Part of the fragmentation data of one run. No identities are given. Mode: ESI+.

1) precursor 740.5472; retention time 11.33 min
Big peaks, >50%: 740.5474
Small peaks, <15%: 117.0966	344.2374	431.3077	460.3259	518.3673	576.9188	721.1893	737.5319	738.5424

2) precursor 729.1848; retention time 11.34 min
Big peaks, >50%: 706.1877	706.5211	706.8546
Mid-size peaks, 15-50%: 707.1855	725.5403	725.8707	726.2003	726.5424
Small peaks, <15%: 726.8654	727.1977

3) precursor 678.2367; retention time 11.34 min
Big peaks, >50%: 678.2406
Small peaks, <15%: 89.0737	90.9826	337.2367	426.2888	438.3418	439.3163	453.9870	482.8545	674.9621

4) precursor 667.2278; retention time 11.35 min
Big peaks, >50%: 667.2291
Small peaks, <15%: 108.0935	158.9768	377.2279	387.9238	403.2699	449.3014	467.3188	488.2809	665.4881

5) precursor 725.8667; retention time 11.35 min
Big peaks, >50%: 725.8688
Mid-size peaks, 15-50%: 706.1873	706.5182	706.8538
Small peaks, <15%: 467.3301	583.4137	688.9748	689.2328	707.1875	721.8735

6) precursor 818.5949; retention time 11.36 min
Big peaks, >50%: 818.5984
Mid-size peaks, 15-50%: 706.5192
Small peaks, <15%: 490.3345	577.3986	707.1766	725.8863	740.2051	754.8759	769.5554	783.5626

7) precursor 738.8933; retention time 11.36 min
Big peaks, >50%: 409.2894	431.2991	433.2992	489.3471	496.8547	735.8735	736.5275	736.7786	737.0248	737.2782

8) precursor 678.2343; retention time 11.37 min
Big peaks, >50%: 678.2341
Mid-size peaks, 15-50%: 372.2493
Small peaks, <15%: 422.7795	431.3059	469.3062	496.3560	617.3820	642.9570	643.2444	676.4948

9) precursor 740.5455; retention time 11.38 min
Big peaks, >50%: 740.5459
Small peaks, <15%: 380.2634	438.3116	460.3224	467.3279	525.8846	547.3986	621.4520	736.7782	737.5364

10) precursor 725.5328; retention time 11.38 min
Big peaks, >50%: 725.5334
Mid-size peaks, 15-50%: 706.5202
Small peaks, <15%: 115.0826	389.2698	438.3138	447.3160	467.3431	706.1891	706.8581	721.8749

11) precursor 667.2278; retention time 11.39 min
Big peaks, >50%: 667.2281
Small peaks, <15%: 99.0896	158.9725	255.1709	446.8127	453.3178	576.4106	613.4383	644.4408	664.4628

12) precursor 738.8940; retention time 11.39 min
Big peaks, >50%: 117.0973	402.2789	431.2977	438.3098	460.3210	489.3521	665.4777	735.5251	736.7775	737.0266

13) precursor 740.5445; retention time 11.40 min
Big peaks, >50%: 740.5450
Small peaks, <15%: 380.2650	402.2786	409.2870	431.3033	489.3504	489.8530	491.3431	496.3540	605.4410

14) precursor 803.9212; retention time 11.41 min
Big peaks, >50%: 803.9214
Small peaks, <15%: 409.2866	447.3083	497.8467	555.3867	754.8860	755.2202	755.5514	755.8833	756.5527

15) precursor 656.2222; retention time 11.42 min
Big peaks, >50%: 656.2216
Small peaks, <15%: 319.1888	380.7527	454.3293	533.3585	562.3984	569.4089	578.3970	599.4276	606.4133

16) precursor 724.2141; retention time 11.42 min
Big peaks, >50%: 409.2877	438.3098	438.8113	447.3181	467.3302	496.3504	721.1923	721.5264
Mid-size peaks, 15-50%: 351.2442	389.2694

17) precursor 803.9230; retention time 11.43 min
Big peaks, >50%: 803.9232
Small peaks, <15%: 381.7672	476.3414	555.3931	584.4095	584.9132	740.5474	755.2230	755.8908	784.2471

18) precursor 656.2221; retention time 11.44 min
Big peaks, >50%: 656.2240
Small peaks, <15%: 158.9715	327.2446	380.2650	444.8253	547.8934	605.4434	614.9999	652.5212	653.4485

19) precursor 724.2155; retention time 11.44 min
Big peaks, >50%: 117.0974	389.2719	409.2901	438.3074	467.3368	496.3565	525.3799	563.4108	621.4552	679.4930

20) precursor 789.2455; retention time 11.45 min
Big peaks, >50%: 789.2486
Mid-size peaks, 15-50%: 740.5443
Small peaks, <15%: 175.1418	417.2849	438.3196	740.2097	740.8816	741.2045	741.5502	753.5457

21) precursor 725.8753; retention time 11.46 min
Big peaks, >50%: 725.8761
Small peaks, <15%: 380.2702	389.2737	409.2926	438.3148	447.3185	467.3376	496.3562	496.8590	505.3695

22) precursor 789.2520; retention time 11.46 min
Big peaks, >50%: 789.2519
Mid-size peaks, 15-50%: 740.5443	740.8818
Small peaks, <15%: 409.2942	453.3098	475.3354	678.4950	740.2192	741.2236	741.5436

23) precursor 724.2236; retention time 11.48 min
Big peaks, >50%: 380.2691	389.2749	409.2943	438.3156	438.8196	447.3219	467.3375	496.3577	563.4140	679.5034

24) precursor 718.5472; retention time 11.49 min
Big peaks, >50%: 380.2731	438.3184	447.3212	467.3371	467.8369	496.3603	525.3832
Mid-size peaks, 15-50%: 380.7792	389.2746	409.2904

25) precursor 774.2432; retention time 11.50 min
Big peaks, >50%: 725.5455	725.8796	726.2106	774.2440
Mid-size peaks, 15-50%: 726.5413
Small peaks, <15%: 438.3141	569.9145	627.4545	726.8864	727.2155

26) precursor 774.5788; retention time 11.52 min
Big peaks, >50%: 774.5815
Mid-size peaks, 15-50%: 725.5428	725.8748	726.2103
Small peaks, <15%: 467.8369	496.3528	706.2004	724.8751	726.5457	726.8790

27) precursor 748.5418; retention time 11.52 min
Big peaks, >50%: 725.5434	725.8761	726.2111
Mid-size peaks, 15-50%: 726.5424
Small peaks, <15%: 703.7712	725.9832	726.8807	727.2053	745.5442	746.2094

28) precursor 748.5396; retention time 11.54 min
Big peaks, >50%: 725.5377	725.8738	726.2081
Mid-size peaks, 15-50%: 726.5438
Small peaks, <15%: 660.5629	706.5227	725.7770	726.8743	745.2236	745.5659

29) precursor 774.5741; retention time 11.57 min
Big peaks, >50%: 774.5744
Mid-size peaks, 15-50%: 725.8721	726.2098
Small peaks, <15%: 117.1005	351.2328	419.2891	511.3593	725.5318	726.5470	726.8757

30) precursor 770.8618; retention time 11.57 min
Big peaks, >50%: 725.5395	725.8734	726.2087
Mid-size peaks, 15-50%: 726.5435	726.8761
Small peaks, <15%: 409.2904	453.3171	496.3593	569.4074	726.1335

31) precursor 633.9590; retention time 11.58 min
Big peaks, >50%: 633.9592
Mid-size peaks, 15-50%: 90.9822	158.9717	163.0071	295.9566	357.2381	386.9441	433.3048	534.8871	630.5203

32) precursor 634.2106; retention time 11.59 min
Big peaks, >50%: 634.2115
Mid-size peaks, 15-50%: 158.9821	263.1051	321.1997	393.7741	417.7928	489.3438	519.8671	619.6152
Small peaks, <15%: 607.9132

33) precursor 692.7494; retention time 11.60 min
Big peaks, >50%: 692.7486
Mid-size peaks, 15-50%: 338.2184	569.4086	655.9926	690.8265
Small peaks, <15%: 186.1414	281.2095	421.2541	628.4434	665.4600

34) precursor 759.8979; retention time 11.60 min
Big peaks, >50%: 759.8973
Small peaks, <15%: 173.1145	447.3199	467.3403	518.3675	525.3887	547.3979	725.7856	740.2097	740.5502

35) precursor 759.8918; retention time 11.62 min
Big peaks, >50%: 759.8928
Small peaks, <15%: 186.1377	380.2581	431.3023	438.3165	460.3339	525.3841	547.3903	706.1852	740.5286

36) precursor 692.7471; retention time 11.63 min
Big peaks, >50%: 692.7529
Small peaks, <15%: 342.2354	347.2295	372.2664	424.8033	489.3558	592.3983	634.1757	678.4736	690.8318

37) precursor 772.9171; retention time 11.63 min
Big peaks, >50%: 725.5315	725.8674	726.2045	726.5342
Mid-size peaks, 15-50%: 117.0987	409.2903	467.3347	505.3629	726.8799	769.5493

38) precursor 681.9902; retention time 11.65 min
Big peaks, >50%: 681.9914
Mid-size peaks, 15-50%: 115.0820	388.2695	410.2865	410.7859	439.3095	497.3469	548.8796	569.4096	678.9951

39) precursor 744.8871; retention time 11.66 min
Big peaks, >50%: 744.8841
Mid-size peaks, 15-50%: 725.5340	725.8715	726.2021
Small peaks, <15%: 389.2672	409.2856	467.3313	583.4224	692.9967	726.5374

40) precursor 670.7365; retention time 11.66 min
Big peaks, >50%: 670.7336
Mid-size peaks, 15-50%: 569.4071	667.4445
Small peaks, <15%: 175.1471	461.3210	519.3605	633.6171	655.9620	656.9773	667.9879

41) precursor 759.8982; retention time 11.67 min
Big peaks, >50%: 759.8981
Small peaks, <15%: 175.1374	344.7397	373.2619	375.2593	431.3051	447.3154	496.3645	505.3676	518.3727

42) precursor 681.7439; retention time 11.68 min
Big peaks, >50%: 681.7469
Small peaks, <15%: 343.2412	371.2649	374.2464	475.3406	481.3465	547.3826	612.4384	678.4894	678.7530

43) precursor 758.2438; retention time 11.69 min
Big peaks, >50%: 402.7781	467.3313	518.3774	547.3974	576.4177	754.8842
Mid-size peaks, 15-50%: 409.2904	563.4081	737.5462	755.2297

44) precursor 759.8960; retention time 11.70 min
Big peaks, >50%: 759.8953
Small peaks, <15%: 373.2576	375.2579	402.2803	409.2906	433.2986	460.3240	467.3370	489.3465	489.8588

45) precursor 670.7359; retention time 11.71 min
Big peaks, >50%: 670.7306
Small peaks, <15%: 158.9718	231.1326	405.2730	418.2704	475.3362	519.3770	533.3832	667.4658	668.1572

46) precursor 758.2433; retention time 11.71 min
Big peaks, >50%: 186.1371	373.2583	402.2823	409.2888	431.3011	438.3084	460.8210	496.3623	723.5169	755.2390

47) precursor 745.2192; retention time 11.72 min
Big peaks, >50%: 745.2204
Small peaks, <15%: 117.0963	389.2717	438.3113	467.3368	525.3810	621.4498	725.5308	725.8659	737.5426

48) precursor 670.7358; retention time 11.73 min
Big peaks, >50%: 670.7361
Small peaks, <15%: 235.0417	301.2220	395.7790	402.2569	482.3365	525.3471	667.2200	667.4406	667.7224

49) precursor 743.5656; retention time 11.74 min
Big peaks, >50%: 409.2890	438.3087	467.3343	740.5278
Mid-size peaks, 15-50%: 380.7680	429.3087	438.8158	525.3842	740.5361	740.8671

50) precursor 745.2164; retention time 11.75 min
Big peaks, >50%: 745.2167
Small peaks, <15%: 117.0966	371.2586	380.2621	409.2870	438.3094	467.3307	496.3520	725.5251	725.8823

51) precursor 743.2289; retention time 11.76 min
Big peaks, >50%: 409.2865	438.3100	438.8096	447.3206	448.3138	467.3306	583.4208	737.5392	740.2073	740.5372

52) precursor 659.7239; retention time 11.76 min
Big peaks, >50%: 659.7247
Small peaks, <15%: 89.0640	244.0027	372.2469	540.4194	563.3982	623.9883	633.9247	649.1918	656.4451

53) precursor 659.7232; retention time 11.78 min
Big peaks, >50%: 659.7217
Small peaks, <15%: 359.7366	380.7572	387.2562	511.3788	568.8991	569.3829	570.4175	611.2878	611.9466

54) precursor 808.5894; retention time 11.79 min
Big peaks, >50%: 808.5892
Mid-size peaks, 15-50%: 759.8922
Small peaks, <15%: 359.2353	417.7906	463.3139	759.5421	760.2171	760.5610	760.8997	761.2453

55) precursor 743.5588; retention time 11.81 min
Big peaks, >50%: 117.0970	409.2862	438.3073	447.3133	467.8268	496.3557	505.3608	525.3724	525.8707	554.3947

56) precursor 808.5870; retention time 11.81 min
Big peaks, >50%: 808.5880
Mid-size peaks, 15-50%: 759.8875
Small peaks, <15%: 467.8394	563.4216	576.9122	591.4275	620.4266	759.5455	760.2253	760.5506

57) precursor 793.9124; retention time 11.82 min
Big peaks, >50%: 745.2101	793.9095
Mid-size peaks, 15-50%: 540.3846	745.5430	745.8758
Small peaks, <15%: 215.1575	518.3799	744.8748	746.0590	746.2169

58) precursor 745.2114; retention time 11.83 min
Big peaks, >50%: 745.2121
Small peaks, <15%: 409.2850	409.7909	438.3065	438.8091	447.3085	467.3275	496.3547	525.8668	737.5325

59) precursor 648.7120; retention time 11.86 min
Big peaks, >50%: 648.7188
Mid-size peaks, 15-50%: 496.3441	615.4613	645.5650
Small peaks, <15%: 186.1387	328.2211	344.1621	424.3029	446.2931	611.4140

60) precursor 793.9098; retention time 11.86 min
Big peaks, >50%: 793.9083
Mid-size peaks, 15-50%: 744.8759	745.2073	745.5403
Small peaks, <15%: 247.8383	569.4004	727.9243	745.8808	746.2150	746.5417

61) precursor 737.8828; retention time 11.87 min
Big peaks, >50%: 175.1419	380.7644	389.2689	438.3079	438.8018	467.3297	496.3481
Mid-size peaks, 15-50%: 117.0977	554.3964	679.4868

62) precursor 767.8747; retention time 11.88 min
Big peaks, >50%: 744.8724	745.2086	745.5452
Mid-size peaks, 15-50%: 745.8728	746.2188	764.5538	764.8892
Small peaks, <15%: 158.9688	746.2337	765.5688

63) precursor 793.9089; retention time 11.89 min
Big peaks, >50%: 793.9084
Mid-size peaks, 15-50%: 745.2110	745.5438
Small peaks, <15%: 175.1425	389.2683	424.2848	737.5338	744.8723	745.8782	746.2134

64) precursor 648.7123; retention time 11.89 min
Big peaks, >50%: 648.7134
Small peaks, <15%: 177.0252	294.9680	377.2462	439.9906	483.0632	562.9073	617.7373	641.7120	645.9290

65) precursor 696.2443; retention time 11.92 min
Big peaks, >50%: 696.2422
Mid-size peaks, 15-50%: 109.0829	255.0704	373.2537	374.2391	409.2840	410.2820	548.3691	645.9344	693.9765

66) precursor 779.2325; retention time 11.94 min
Big peaks, >50%: 779.2305
Mid-size peaks, 15-50%: 759.8808
Small peaks, <15%: 317.2024	327.2583	373.2544	409.2830	438.2196	659.4731	760.5593	774.3274

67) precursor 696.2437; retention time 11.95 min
Big peaks, >50%: 221.0122	696.2440
Mid-size peaks, 15-50%: 90.9796	373.2374	426.2874	468.3055	504.3654
Small peaks, <15%: 416.9439	526.3972	659.3914

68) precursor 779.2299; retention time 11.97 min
Big peaks, >50%: 779.2289
Small peaks, <15%: 433.2974	438.8032	489.3337	496.3526	525.8693	547.3765	576.9082	696.4941	760.2119

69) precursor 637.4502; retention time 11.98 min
Big peaks, >50%: 637.4539
Mid-size peaks, 15-50%: 158.9744	162.9991	273.1997	439.2886	467.3306	468.8316	571.3921	633.9491	634.2024

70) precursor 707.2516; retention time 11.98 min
Big peaks, >50%: 707.2487
Mid-size peaks, 15-50%: 525.3744
Small peaks, <15%: 239.1456	270.9975	337.1490	425.9539	437.2119	500.0026	509.3229	670.7388

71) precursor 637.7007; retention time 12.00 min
Big peaks, >50%: 637.6989
Small peaks, <15%: 226.9704	331.0912	331.2794	373.2498	387.2689	394.2479	434.9697	438.2971	525.3969

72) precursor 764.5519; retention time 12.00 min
Big peaks, >50%: 764.5551
Mid-size peaks, 15-50%: 744.8726	745.1994
Small peaks, <15%: 158.9688	186.1254	409.2889	496.3498	554.3932	745.5454	745.8730

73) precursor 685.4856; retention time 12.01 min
Big peaks, >50%: 685.4841
Mid-size peaks, 15-50%: 90.9773	195.1153	369.2487	453.7977	537.3344	568.8806	648.4702	673.6724	682.4854

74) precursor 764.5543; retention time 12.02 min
Big peaks, >50%: 764.5524
Small peaks, <15%: 380.7591	389.2702	467.8284	496.3507	496.8499	583.9256	744.8737	745.2014	745.5378

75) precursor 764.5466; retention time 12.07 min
Big peaks, >50%: 764.5453
Small peaks, <15%: 313.2042	380.2638	409.2774	438.2983	467.3152	496.3385	496.8418	621.4290	744.8523

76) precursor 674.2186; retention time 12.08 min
Big peaks, >50%: 674.2183
Mid-size peaks, 15-50%: 163.0012	445.2914	473.0342	562.8876	670.6965	671.2333
Small peaks, <15%: 352.7250	600.0973	671.9636

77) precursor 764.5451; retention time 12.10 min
Big peaks, >50%: 764.5435
Small peaks, <15%: 351.2331	371.2465	380.2559	467.3222	496.8411	525.3617	554.3849	583.8984	737.5106

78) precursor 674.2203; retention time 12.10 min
Big peaks, >50%: 674.2241
Mid-size peaks, 15-50%: 193.0192	371.9038	387.2482	409.2704	415.7893	468.3133	540.3921	560.7238	642.9479

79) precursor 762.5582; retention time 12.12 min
Big peaks, >50%: 322.2178	380.2609	409.2778	438.2928	447.3039	496.8424	525.3677	583.4041	621.4312
Mid-size peaks, 15-50%: 760.1830

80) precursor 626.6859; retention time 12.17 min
Big peaks, >50%: 626.6890
Mid-size peaks, 15-50%: 417.2896	460.3713	505.3490	553.8720	554.9252	561.3548	623.3976	623.4860	624.4174

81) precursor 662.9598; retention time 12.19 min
Big peaks, >50%: 662.9609
Mid-size peaks, 15-50%: 446.3063	477.3217	482.3208	518.3512	659.9680
Small peaks, <15%: 161.0591	388.2503	509.8681	511.3569

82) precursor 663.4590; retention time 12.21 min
Big peaks, >50%: 663.4608
Mid-size peaks, 15-50%: 165.0944	255.0630	380.2535	402.2760	415.2660	477.3124	612.4302	659.5994	661.4662

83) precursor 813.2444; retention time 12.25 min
Big peaks, >50%: 813.2432
Mid-size peaks, 15-50%: 764.5395	764.8766
Small peaks, <15%: 221.0052	273.2238	429.2820	510.3354	764.2075	765.2222	777.0836

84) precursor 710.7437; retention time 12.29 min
Big peaks, >50%: 710.7432
Mid-size peaks, 15-50%: 87.0467	286.8619	327.2397	395.7632	461.8002	474.1553	673.9899	674.4609	707.7415

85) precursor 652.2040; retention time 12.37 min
Big peaks, >50%: 652.2022
Mid-size peaks, 15-50%: 129.0775	508.6872
Small peaks, <15%: 380.2552	387.9244	438.7971	555.3033	585.4106	628.9369	645.1281

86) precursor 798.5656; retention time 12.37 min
Big peaks, >50%: 798.5620
Small peaks, <15%: 158.9717	402.7703	429.1824	432.7935	447.2983	525.8622	582.4130	711.2350	715.0042

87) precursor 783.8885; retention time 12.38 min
Big peaks, >50%: 783.8882
Mid-size peaks, 15-50%: 764.5444	764.8796	765.2072
Small peaks, <15%: 174.8234	496.0952	496.3327	526.3648	582.3961	738.5200

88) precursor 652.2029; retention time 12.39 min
Big peaks, >50%: 652.2009
Mid-size peaks, 15-50%: 323.1974	468.3136	525.3590
Small peaks, <15%: 187.1153	335.7943	377.2584	397.2513	439.7899	562.3934

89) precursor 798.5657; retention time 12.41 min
Big peaks, >50%: 798.5656
Small peaks, <15%: 117.0895	373.2380	460.8050	489.3213	525.3574	607.4019	758.2714	759.1365	793.1007

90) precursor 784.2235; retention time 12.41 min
Big peaks, >50%: 784.2272
Small peaks, <15%: 244.1696	496.3388	554.3795	563.3910	583.9039	641.4454	759.1694	764.2045	764.5449

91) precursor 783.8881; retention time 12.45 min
Big peaks, >50%: 783.8892
Small peaks, <15%: 99.0826	351.2222	371.2516	447.2999	467.3204	467.8262	496.3362	764.2251	764.5384

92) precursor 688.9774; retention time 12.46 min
Big peaks, >50%: 688.9728
Mid-size peaks, 15-50%: 166.1313	289.1662	366.7491	395.2531	409.1629	425.2951	533.8528	620.9356	642.4597

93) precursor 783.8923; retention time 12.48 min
Big peaks, >50%: 783.8933
Small peaks, <15%: 99.0868	389.2666	408.7778	409.7825	438.2938	447.3085	487.3484	563.3873	737.5359

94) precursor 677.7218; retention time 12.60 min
Big peaks, >50%: 677.7232
Mid-size peaks, 15-50%: 380.2463	496.8352	525.3442	548.8763	674.7188
Small peaks, <15%: 157.1326	205.0864	438.8113	489.8279

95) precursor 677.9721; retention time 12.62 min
Big peaks, >50%: 677.9732
Mid-size peaks, 15-50%: 171.9129	373.2367	389.2702	410.2781	427.1595	460.3097	622.8005
Small peaks, <15%: 456.9818	462.3031

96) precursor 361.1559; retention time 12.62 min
Big peaks, >50%: 361.1544
Mid-size peaks, 15-50%: 158.9680
Small peaks, <15%: 71.0970	90.9932	127.0619	133.1087	209.1060	284.1348	359.2303	359.3351

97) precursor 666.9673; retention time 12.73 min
Big peaks, >50%: 666.9645
Mid-size peaks, 15-50%: 90.9801	219.1474	329.2568	417.7658	461.3017	527.6850	532.0231	540.8703	665.4133

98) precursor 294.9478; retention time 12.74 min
Big peaks, >50%: 115.9670
Mid-size peaks, 15-50%: 117.9617	229.9664	247.9776
Small peaks, <15%: 111.1179	132.9713	136.9714	184.2069	237.1180	254.2928

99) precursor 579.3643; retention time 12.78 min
Big peaks, >50%: 579.3669
Mid-size peaks, 15-50%: 158.9669	327.2368
Small peaks, <15%: 139.0429	174.0021	231.0652	329.2414	334.0891	373.2395	385.2714

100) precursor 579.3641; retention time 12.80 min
Big peaks, >50%: 579.3654
Mid-size peaks, 15-50%: 343.2350
Small peaks, <15%: 175.0448	232.0666	324.1678	327.2323	375.0313	411.1934	437.1814	576.5381

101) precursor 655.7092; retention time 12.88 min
Big peaks, >50%: 655.7101
Mid-size peaks, 15-50%: 197.1246	215.0385	255.1012	297.1187	419.2760	483.3359	496.3354	583.4003	652.4182

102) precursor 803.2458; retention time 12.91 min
Big peaks, >50%: 803.2441
Mid-size peaks, 15-50%: 87.0473	157.1154	244.1711	362.9538	409.2912	496.8418	554.3915	784.2174
Small peaks, <15%: 438.8049

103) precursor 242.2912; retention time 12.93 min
Big peaks, >50%: 142.1632	242.2940
Mid-size peaks, 15-50%: 100.1161	184.2106	186.2287
Small peaks, <15%: 133.9799	186.1063	187.2259	212.0870	219.1864

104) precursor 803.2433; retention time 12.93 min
Big peaks, >50%: 803.2448
Mid-size peaks, 15-50%: 787.0562
Small peaks, <15%: 186.1252	400.2828	429.7926	438.7986	496.3492	525.8707	554.8958	745.3196

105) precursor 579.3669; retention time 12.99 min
Big peaks, >50%: 579.3680
Mid-size peaks, 15-50%: 155.0735	160.9887	222.0620	253.0725
Small peaks, <15%: 139.0406	183.0701	327.2365	363.3965	445.1628

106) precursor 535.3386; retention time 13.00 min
Big peaks, >50%: 535.3379
Mid-size peaks, 15-50%: 90.9820	113.1376	163.0045	355.2667
Small peaks, <15%: 134.9848	142.9425	301.2172	353.2029	422.1702

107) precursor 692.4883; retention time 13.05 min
Big peaks, >50%: 692.4930
Mid-size peaks, 15-50%: 307.1879	409.2858	432.2914	450.3148	460.3315	473.9848	655.9722	672.8253	674.7398

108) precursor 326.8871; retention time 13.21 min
Big peaks, >50%: 215.8971	233.9062
Mid-size peaks, 15-50%: 60.0382	115.9682	192.8825	210.8876	220.8756	228.9099	238.8873	264.8968

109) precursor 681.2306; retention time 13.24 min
Big peaks, >50%: 681.2311
Small peaks, <15%: 245.1234	289.1010	337.2086	429.2971	447.3049	468.6776	488.3281	575.4200	590.7426

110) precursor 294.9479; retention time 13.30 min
Big peaks, >50%: 115.9680	117.9616	119.9590
Mid-size peaks, 15-50%: 90.9783	118.9654	133.9798	229.9682
Small peaks, <15%: 60.0304	116.9719	153.9494

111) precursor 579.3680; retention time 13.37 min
Big peaks, >50%: 579.3699
Small peaks, <15%: 121.0665	193.0116	278.2025	279.0188	315.1946	327.2346	445.0713	465.0381	545.3032

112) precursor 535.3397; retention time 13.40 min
Big peaks, >50%: 535.3455
Small peaks, <15%: 155.0987	159.0076	163.0023	172.0363	205.0477	275.1341	301.2196	381.1748	467.2574

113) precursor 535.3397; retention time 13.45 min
Big peaks, >50%: 535.3462
Mid-size peaks, 15-50%: 155.0389	255.0638
Small peaks, <15%: 90.9806	162.8589	202.0503	213.0412	252.2144	371.2318	449.2317

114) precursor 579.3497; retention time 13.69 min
Big peaks, >50%: 579.3477
Mid-size peaks, 15-50%: 327.2262
Small peaks, <15%: 193.0888	263.0190	276.9954	330.1749	444.1471	454.8396	522.3374	540.2623

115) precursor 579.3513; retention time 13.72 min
Big peaks, >50%: 579.3517
Mid-size peaks, 15-50%: 327.2253	328.2318	341.2072	373.2275	409.1536
Small peaks, <15%: 299.0872	306.0409	327.1837	414.1550

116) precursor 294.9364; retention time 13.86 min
Big peaks, >50%: 115.9621	117.9606
Mid-size peaks, 15-50%: 90.9769	158.9653
Small peaks, <15%: 85.0689	119.9547	133.9708	150.1078	185.9664	198.2341

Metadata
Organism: Mus musculus
MS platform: maXis
Sample: treatment: drinking water only (control); method: C18 reverse phase, positive ESI LC-MS/MS; time: day after treatment: d15; material: feces; treatment stage: Post-treatment
